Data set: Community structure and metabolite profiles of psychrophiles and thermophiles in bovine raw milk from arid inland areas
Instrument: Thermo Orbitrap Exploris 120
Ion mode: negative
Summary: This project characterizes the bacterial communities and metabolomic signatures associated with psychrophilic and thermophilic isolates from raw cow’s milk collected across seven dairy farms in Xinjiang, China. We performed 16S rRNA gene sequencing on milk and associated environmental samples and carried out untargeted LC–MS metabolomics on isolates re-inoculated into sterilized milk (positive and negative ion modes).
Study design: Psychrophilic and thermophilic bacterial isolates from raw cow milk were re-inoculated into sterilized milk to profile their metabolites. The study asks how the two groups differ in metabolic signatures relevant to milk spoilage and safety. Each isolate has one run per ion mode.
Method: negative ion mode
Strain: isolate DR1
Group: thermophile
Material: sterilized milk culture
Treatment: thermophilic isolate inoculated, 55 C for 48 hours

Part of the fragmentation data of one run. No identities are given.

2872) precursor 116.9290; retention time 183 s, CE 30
strong (>30%): 116.9291
weak (<5%): 55.9980 73.0300 99.9266

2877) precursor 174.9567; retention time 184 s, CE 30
strong (>30%): 146.9618
medium (5-30%): 44.9984 118.9664 174.9563
weak (<5%): 112.0495

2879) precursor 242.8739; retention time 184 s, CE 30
strong (>30%): 55.1377 55.1416 65.5990 80.6472 98.3442 193.1528 242.8737

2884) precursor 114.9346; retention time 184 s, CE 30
strong (>30%): 114.9347
medium (5-30%): 42.7695 43.9826 95.8512 107.7103

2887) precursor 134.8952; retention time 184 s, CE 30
strong (>30%): 134.8954
medium (5-30%): 51.0792 57.2698 72.1910

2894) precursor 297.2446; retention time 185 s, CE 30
strong (>30%): 297.2463
medium (5-30%): 98.7523 117.9261 165.6537

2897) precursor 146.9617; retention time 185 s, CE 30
strong (>30%): 44.9985 102.9342 118.9666
medium (5-30%): 42.9310

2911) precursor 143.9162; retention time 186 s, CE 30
strong (>30%): 99.9262 143.9162
weak (<5%): 100.9263

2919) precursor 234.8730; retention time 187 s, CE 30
strong (>30%): 192.4787 234.8733
medium (5-30%): 72.0321 90.3975

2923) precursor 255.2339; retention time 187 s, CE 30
strong (>30%): 255.2345
medium (5-30%): 225.4127

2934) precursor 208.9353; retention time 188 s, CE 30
strong (>30%): 46.8818 63.0393 91.1147 204.8044

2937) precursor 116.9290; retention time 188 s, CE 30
strong (>30%): 116.9290
weak (<5%): 73.0298 99.9259 114.8503 115.0266

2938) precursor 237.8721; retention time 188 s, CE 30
strong (>30%): 237.8727
medium (5-30%): 63.8944 65.9820 181.8498

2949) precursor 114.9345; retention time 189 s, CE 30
strong (>30%): 114.9346
medium (5-30%): 55.0029

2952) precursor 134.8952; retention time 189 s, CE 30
strong (>30%): 134.8951
medium (5-30%): 67.0246 89.9526

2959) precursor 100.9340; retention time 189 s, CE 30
strong (>30%): 57.0348 59.0142 73.0299 100.9343

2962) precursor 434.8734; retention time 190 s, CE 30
strong (>30%): 174.9576
medium (5-30%): 56.3915 63.3250 79.7974 102.8699 300.8969 368.6019

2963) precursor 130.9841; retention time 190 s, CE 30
strong (>30%): 74.9867 100.1261 102.9897

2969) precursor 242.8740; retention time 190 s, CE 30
strong (>30%): 53.2767 58.5063 72.9472 100.3422 177.4315 198.3973 227.4565 242.8749

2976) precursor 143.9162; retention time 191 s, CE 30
strong (>30%): 99.9262
medium (5-30%): 143.9162
weak (<5%): 100.9267

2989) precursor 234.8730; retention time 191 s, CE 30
strong (>30%): 51.5519 112.0415 234.8742
medium (5-30%): 67.6213 74.6016 145.5384 211.3766 217.9443

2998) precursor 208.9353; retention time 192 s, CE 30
strong (>30%): 53.1279 53.9068 65.5042 68.5932 74.8073 89.3126 102.5307

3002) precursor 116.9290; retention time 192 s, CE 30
strong (>30%): 116.9291
weak (<5%): 73.0298 99.9262

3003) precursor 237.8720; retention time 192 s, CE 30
strong (>30%): 59.1214 138.8104 237.8728
medium (5-30%): 59.5747 77.5120 99.1539

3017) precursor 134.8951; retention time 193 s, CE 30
strong (>30%): 134.8953
medium (5-30%): 98.4125 105.7971 132.7310

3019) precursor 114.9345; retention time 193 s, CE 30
strong (>30%): 114.9347
medium (5-30%): 71.1237 77.0212 92.5229 106.4096 108.3410

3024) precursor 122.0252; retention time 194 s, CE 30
strong (>30%): 122.0250
medium (5-30%): 43.9987

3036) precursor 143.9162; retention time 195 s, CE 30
strong (>30%): 99.9262
medium (5-30%): 143.9163
weak (<5%): 100.9265

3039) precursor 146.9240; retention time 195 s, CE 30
strong (>30%): 44.9984 102.9340 118.9662
medium (5-30%): 82.0121

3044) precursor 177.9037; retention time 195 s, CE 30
strong (>30%): 54.3139 55.3590 86.6635 122.7017 145.5676 166.9044 177.9038

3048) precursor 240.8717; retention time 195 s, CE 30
strong (>30%): 240.8719
medium (5-30%): 57.2698 62.9096 64.2794 66.4781 66.4823 79.4134 120.0250

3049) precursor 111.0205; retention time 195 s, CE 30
strong (>30%): 41.9988 111.0205

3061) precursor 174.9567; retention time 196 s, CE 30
strong (>30%): 146.9618
medium (5-30%): 44.9984 118.9669 174.9565

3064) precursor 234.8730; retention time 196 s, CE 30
strong (>30%): 65.2416 234.8737
medium (5-30%): 58.0031 169.5018

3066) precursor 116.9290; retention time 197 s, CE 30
strong (>30%): 116.9290
weak (<5%): 73.0298 99.9261

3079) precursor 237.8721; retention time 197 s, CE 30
strong (>30%): 59.0483 78.0614 108.9720 135.8340 237.8723

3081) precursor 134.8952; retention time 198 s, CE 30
strong (>30%): 134.8952
weak (<5%): 92.0259

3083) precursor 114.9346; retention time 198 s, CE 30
strong (>30%): 114.9346
medium (5-30%): 49.3433 51.9963 63.5392 84.3412

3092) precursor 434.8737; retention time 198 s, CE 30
strong (>30%): 140.0212 174.9569 199.2351

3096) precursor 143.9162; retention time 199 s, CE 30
strong (>30%): 99.9262
medium (5-30%): 143.9162
weak (<5%): 100.9262

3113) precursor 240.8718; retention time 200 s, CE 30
strong (>30%): 240.8716
medium (5-30%): 54.6271 70.9274 142.9405 145.4305

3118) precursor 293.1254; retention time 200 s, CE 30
strong (>30%): 66.5639 113.8100 175.1541

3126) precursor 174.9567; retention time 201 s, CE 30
strong (>30%): 146.9618
medium (5-30%): 44.9984 118.9668 174.9566

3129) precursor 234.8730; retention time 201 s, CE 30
strong (>30%): 56.3582 234.8740
medium (5-30%): 55.4135 56.3542

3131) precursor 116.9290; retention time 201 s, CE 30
strong (>30%): 116.9291
weak (<5%): 73.0298 99.9262

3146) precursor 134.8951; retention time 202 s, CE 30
strong (>30%): 134.8953
weak (<5%): 64.9276

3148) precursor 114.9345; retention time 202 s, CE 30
strong (>30%): 114.9346
medium (5-30%): 41.5080 48.3928 52.1335 54.8302 94.7489 99.0367

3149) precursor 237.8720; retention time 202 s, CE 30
strong (>30%): 237.8730
medium (5-30%): 57.7787 95.3215 100.8896

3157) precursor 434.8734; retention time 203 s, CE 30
strong (>30%): 83.6604 89.6648 144.1796 174.9574

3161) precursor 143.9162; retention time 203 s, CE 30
strong (>30%): 99.9262
medium (5-30%): 143.9162
weak (<5%): 100.9265

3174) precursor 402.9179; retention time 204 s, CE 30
strong (>30%): 105.2325 114.6366 174.9575 253.8875 309.6651

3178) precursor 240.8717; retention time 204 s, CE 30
strong (>30%): 240.8710
medium (5-30%): 113.9819 154.9245

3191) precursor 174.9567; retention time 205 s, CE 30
strong (>30%): 146.9618
medium (5-30%): 44.9984 118.9667 174.9566

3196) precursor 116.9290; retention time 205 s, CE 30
strong (>30%): 116.9291
weak (<5%): 73.0299 99.9262

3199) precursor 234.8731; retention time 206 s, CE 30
strong (>30%): 149.2109 234.8737
medium (5-30%): 58.8229 63.2884 76.3193 103.6348 107.0374

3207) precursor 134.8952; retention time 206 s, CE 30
strong (>30%): 134.8951
weak (<5%): 67.0667

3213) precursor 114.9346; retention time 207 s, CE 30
strong (>30%): 114.9348
medium (5-30%): 63.0899 71.0146 102.9890

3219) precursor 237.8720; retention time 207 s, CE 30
strong (>30%): 237.8724
medium (5-30%): 71.1836 130.8620 195.6674

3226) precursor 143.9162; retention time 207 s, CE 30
strong (>30%): 99.9262
medium (5-30%): 143.9162
weak (<5%): 100.9263

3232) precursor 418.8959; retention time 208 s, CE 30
strong (>30%): 174.9568
medium (5-30%): 84.3548 85.4937 90.5006 99.8593 181.8670

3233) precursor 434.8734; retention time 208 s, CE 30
strong (>30%): 136.0819 174.9561 389.2421 412.9977

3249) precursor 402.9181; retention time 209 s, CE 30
strong (>30%): 85.5802 143.5472 144.0506 149.7211 152.9105 158.9803

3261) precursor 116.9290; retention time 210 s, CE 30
strong (>30%): 116.9290
weak (<5%): 73.0298 99.9262

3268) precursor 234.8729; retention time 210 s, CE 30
strong (>30%): 234.8730
medium (5-30%): 74.0616 78.9993 84.9633

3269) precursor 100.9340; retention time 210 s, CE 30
strong (>30%): 59.0142 73.0298 100.9339
medium (5-30%): 57.0349

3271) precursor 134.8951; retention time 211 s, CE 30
strong (>30%): 134.8952
weak (<5%): 40.0156

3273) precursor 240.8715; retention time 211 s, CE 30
strong (>30%): 240.8720
medium (5-30%): 87.8489 87.8892 106.5628 120.4838 120.6335 123.7465 141.2551

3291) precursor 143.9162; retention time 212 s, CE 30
strong (>30%): 99.9262 143.9162
weak (<5%): 100.9264

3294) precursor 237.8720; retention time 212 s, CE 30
strong (>30%): 75.9810 91.8169 113.9120 237.8724

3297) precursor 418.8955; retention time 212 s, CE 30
strong (>30%): 76.2688 110.2390 174.9572
medium (5-30%): 50.7808 65.1873 88.0704 234.6703

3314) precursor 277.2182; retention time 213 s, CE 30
strong (>30%): 74.0147 277.2176

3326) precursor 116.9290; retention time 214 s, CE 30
strong (>30%): 116.9290
weak (<5%): 73.0299 99.9261

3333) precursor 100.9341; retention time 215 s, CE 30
strong (>30%): 73.0298 100.9339
medium (5-30%): 48.0376 57.0349 59.0141

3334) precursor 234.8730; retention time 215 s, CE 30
strong (>30%): 69.1814 72.2303 149.0887 163.8057 234.8735
